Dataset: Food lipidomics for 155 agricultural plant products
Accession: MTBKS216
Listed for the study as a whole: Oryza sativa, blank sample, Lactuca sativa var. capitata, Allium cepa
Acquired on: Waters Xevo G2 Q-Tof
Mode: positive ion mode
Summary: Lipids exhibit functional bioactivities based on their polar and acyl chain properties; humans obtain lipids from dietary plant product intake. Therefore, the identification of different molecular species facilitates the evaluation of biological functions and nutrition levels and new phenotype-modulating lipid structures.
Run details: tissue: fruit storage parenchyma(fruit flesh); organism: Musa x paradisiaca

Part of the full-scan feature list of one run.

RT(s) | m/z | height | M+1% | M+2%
351 | 887.6451 | 3.4e2 | - | -
351 | 183.1511 | 3.2e2 | - | -
351 | 784.5940 | 3.2e2 | - | -
351 | 714.5116 | 5.4e2 | - | -
351 | 782.5728 | 4.7e2 | - | -
351 | 128.1099 | 4.5e2 | - | -
351 | 878.6313 | 3.8e2 | - | -
351 | 887.5857 | 2.7e2 | - | -
351 | 714.4914 | 6.1e2 | - | -
351 | 427.3745 | 5.4e2 | - | -
351 | 692.6639 | 4.3e2 | - | -
351 | 207.1525 | 5.4e2 | - | -
351 | 804.6839 | 5.1e2 | - | -
351 | 1047.7874 | 4.8e2 | - | -
351 | 887.7159 | 4.1e2 | - | -
352 | 188.9580 | 9.9e2 | - | -
352 | 395.3699 | 7.7e2 | - | -
352 | 688.4804 | 5.0e2 | - | -
352 | 759.5550 | 4.8e2 | - | -
352 | 851.6185 | 4.5e2 | - | -
352 | 848.6310 | 4.0e2 | - | -
352 | 171.1547 | 4.6e2 | - | -
352 | 904.7246 | 3.3e2 | - | -
352 | 886.6554 | 8.4e2 | 52 | -
352 | 401.2876 | 7.8e2 | - | -
352 | 579.5278 | 5.7e2 | - | -
352 | 1052.7887 | 5.7e2 | - | -
352 | 1052.7188 | 3.5e2 | - | -
352 | 183.1537 | 3.3e2 | - | -
352 | 158.1566 | 2.8e2 | - | -
353 | 655.6550 | 9.3e2 | - | -
353 | 338.3390 | 7.3e2 | - | -
353 | 691.5239 | 7.2e2 | - | -
353 | 706.6292 | 5.4e2 | 48 | -
353 | 924.7225 | 4.9e2 | - | -
353 | 183.1476 | 4.8e2 | - | -
353 | 692.5102 | 4.0e2 | - | -
353 | 884.6340 | 2.9e2 | - | -
353 | 149.0233 | 1.1e3 | - | -
353 | 395.3644 | 9.7e2 | - | -
353 | 759.5885 | 7.0e2 | - | -
353 | 757.5702 | 6.8e2 | - | -
353 | 872.6253 | 4.4e2 | - | -
353 | 742.7031 | 4.1e2 | - | -
354 | 640.5890 | 7.7e2 | 29 | -
354 | 686.6555 | 7.4e2 | - | -
354 | 877.6986 | 7.3e2 | - | -
354 | 279.1541 | 7.0e2 | - | -
354 | 169.1305 | 5.6e2 | - | -
354 | 804.6538 | 5.0e2 | - | -
354 | 1075.7988 | 4.9e2 | - | -
354 | 401.2821 | 4.1e2 | - | -
354 | 833.7069 | 4.0e2 | - | -
354 | 691.5042 | 3.9e2 | - | -
354 | 575.5023 | 3.4e2 | - | -
354 | 888.6664 | 3.3e2 | - | -
354 | 734.6278 | 3.0e2 | - | -
354 | 149.0263 | 7.2e2 | - | -
354 | 301.2153 | 3.9e2 | - | -
354 | 167.0295 | 3.8e2 | - | -
354 | 251.1804 | 3.1e2 | - | -
354 | 521.3089 | 2.9e2 | - | -
354 | 692.5287 | 6.2e2 | - | -
354 | 869.6944 | 5.9e2 | - | -
354 | 151.1239 | 5.6e2 | - | -
354 | 694.5819 | 3.8e2 | - | -
354 | 1034.7781 | 3.3e2 | - | -
354 | 874.7488 | 6.0e2 | - | -
355 | 877.6788 | 8.9e2 | 43 | -
355 | 900.7377 | 4.0e2 | - | -
355 | 912.6946 | 4.0e2 | - | -
355 | 199.1737 | 2.9e2 | - | -
355 | 1075.7753 | 6.9e2 | 46 | -
355 | 129.1005 | 4.1e2 | - | -
355 | 875.7055 | 3.8e2 | - | -
355 | 902.7256 | 3.0e2 | - | -
355 | 756.5667 | 6.2e2 | - | -
355 | 819.6751 | 5.2e2 | - | -
355 | 692.6588 | 4.8e2 | - | -
355 | 147.9314 | 1.0e3 | - | -
355 | 876.6742 | 8.7e2 | - | -
355 | 803.6335 | 8.4e2 | - | -
355 | 395.3727 | 6.1e2 | - | -
355 | 704.5859 | 3.4e2 | - | -
355 | 169.1393 | 2.9e2 | - | -
355 | 693.5277 | 2.8e2 | - | -
356 | 870.7313 | 7.1e2 | - | -
356 | 826.6216 | 5.3e2 | - | -
356 | 1046.7857 | 4.7e2 | - | -
356 | 823.6222 | 3.6e2 | - | -
356 | 914.7303 | 3.6e2 | - | -
356 | 718.5892 | 8.8e2 | - | -
356 | 594.5774 | 4.3e2 | - | -
356 | 884.7450 | 4.2e2 | - | -
356 | 1195.8642 | 4.0e2 | - | -
356 | 927.7561 | 3.5e2 | - | -
356 | 199.1666 | 3.5e2 | - | -
357 | 898.7469 | 1.1e3 | 49 | -
357 | 859.6992 | 8.1e2 | - | -
357 | 823.6505 | 5.1e2 | - | -
357 | 884.7196 | 4.7e2 | - | -
357 | 407.2747 | 6.4e2 | - | -
357 | 897.7230 | 4.4e2 | - | -
358 | 759.5759 | 8.8e2 | - | -
358 | 877.6320 | 5.8e2 | - | -
359 | 1072.7982 | 9.9e2 | - | -
359 | 870.7160 | 9.2e2 | 69 | -
359 | 886.6917 | 8.7e2 | - | -
359 | 862.6290 | 6.4e2 | - | -
359 | 716.5386 | 4.8e2 | - | -
359 | 237.1836 | 3.3e2 | - | -
359 | 142.1210 | 2.7e2 | - | -
359 | 680.5829 | 9.9e2 | - | -
359 | 1077.7390 | 6.5e2 | - | -
359 | 887.6607 | 5.8e2 | - | -
359 | 714.5149 | 5.3e2 | - | -
359 | 870.6467 | 4.3e2 | - | -
360 | 690.5126 | 8.8e2 | - | -
360 | 760.5709 | 7.7e2 | - | -
360 | 872.6404 | 5.6e2 | - | -
360 | 784.5848 | 4.5e2 | - | -
360 | 207.1538 | 4.1e2 | - | -
360 | 632.5688 | 2.8e2 | - | -
360 | 884.6509 | 2.7e2 | - | -
360 | 872.6191 | 7.2e2 | - | -
360 | 169.1340 | 7.0e2 | - | -
360 | 171.1477 | 6.0e2 | - | -
360 | 128.1051 | 3.9e2 | - | -
361 | 1072.7765 | 9.8e2 | - | -
361 | 759.5378 | 7.3e2 | - | -
361 | 843.6694 | 3.2e2 | - | -
361 | 802.6355 | 3.1e2 | - | -
361 | 869.6855 | 8.2e2 | - | -
361 | 139.1208 | 5.9e2 | - | -
361 | 854.6825 | 5.0e2 | - | -
361 | 129.1029 | 4.2e2 | - | -
361 | 908.6834 | 4.1e2 | - | -
361 | 854.6496 | 3.9e2 | - | -
361 | 1028.7710 | 3.8e2 | - | -
361 | 690.5324 | 2.9e2 | - | -
361 | 383.3661 | 9.3e2 | - | -
361 | 716.5217 | 8.5e2 | 21 | -
361 | 860.7253 | 5.0e2 | - | -
361 | 782.5697 | 4.3e2 | - | -
361 | 691.5112 | 4.1e2 | - | -
361 | 718.5363 | 3.1e2 | - | -
361 | 125.1086 | 3.0e2 | - | -
362 | 756.5621 | 1.1e3 | - | -
362 | 850.6244 | 6.2e2 | 77 | -
362 | 906.7139 | 3.9e2 | - | -
362 | 384.3761 | 3.3e2 | - | -
362 | 868.6782 | 8.8e2 | - | -
362 | 666.6034 | 7.4e2 | - | -
362 | 901.7254 | 4.5e2 | - | -
362 | 872.7280 | 4.4e2 | - | -
362 | 835.6696 | 4.3e2 | - | -
362 | 111.0911 | 4.2e2 | - | -
362 | 714.5229 | 3.8e2 | - | -
362 | 700.2555 | 3.6e2 | - | -
362 | 902.7399 | 2.8e2 | 48 | -
363 | 900.6940 | 7.0e2 | - | -
363 | 843.6544 | 5.0e2 | - | -
363 | 667.5912 | 4.9e2 | - | -
363 | 575.5080 | 4.0e2 | - | -
363 | 692.5258 | 3.7e2 | - | -
363 | 833.6825 | 2.9e2 | - | -
364 | 835.6469 | 1.0e3 | - | -
364 | 900.6619 | 5.9e2 | - | -
364 | 859.7118 | 5.9e2 | - | -
364 | 852.6146 | 4.3e2 | - | -
364 | 706.6620 | 3.2e2 | - | -
364 | 698.2550 | 8.4e2 | - | -
364 | 714.4950 | 4.2e2 | - | -
364 | 219.1722 | 3.4e2 | - | -
364 | 279.1589 | 5.9e2 | - | -
364 | 785.5608 | 5.1e2 | - | -
365 | 850.6386 | 1.0e3 | - | -
365 | 757.5497 | 6.2e2 | - | -
365 | 872.7120 | 5.6e2 | - | -
365 | 836.6260 | 5.6e2 | - | -
365 | 801.7532 | 4.2e2 | - | -
365 | 392.2920 | 5.8e2 | - | -
365 | 886.6534 | 4.0e2 | - | -
365 | 183.1448 | 3.4e2 | - | -
365 | 1194.8590 | 3.2e2 | - | -
365 | 427.3801 | 6.2e2 | - | -
365 | 1052.7908 | 3.6e2 | - | -
365 | 906.7127 | 3.3e2 | - | -
365 | 1049.8022 | 3.3e2 | - | -
365 | 780.5501 | 5.2e2 | - | -
365 | 849.6619 | 5.2e2 | - | -
365 | 760.5908 | 4.9e2 | - | -
365 | 801.7680 | 4.8e2 | - | -
365 | 706.5948 | 4.8e2 | - | -
365 | 1170.8503 | 4.5e2 | - | -
365 | 139.1250 | 4.4e2 | - | -
365 | 1028.7852 | 3.8e2 | - | -
365 | 837.6340 | 3.4e2 | - | -
366 | 1050.7715 | 9.3e2 | 33 | -
366 | 691.6290 | 3.9e2 | - | -
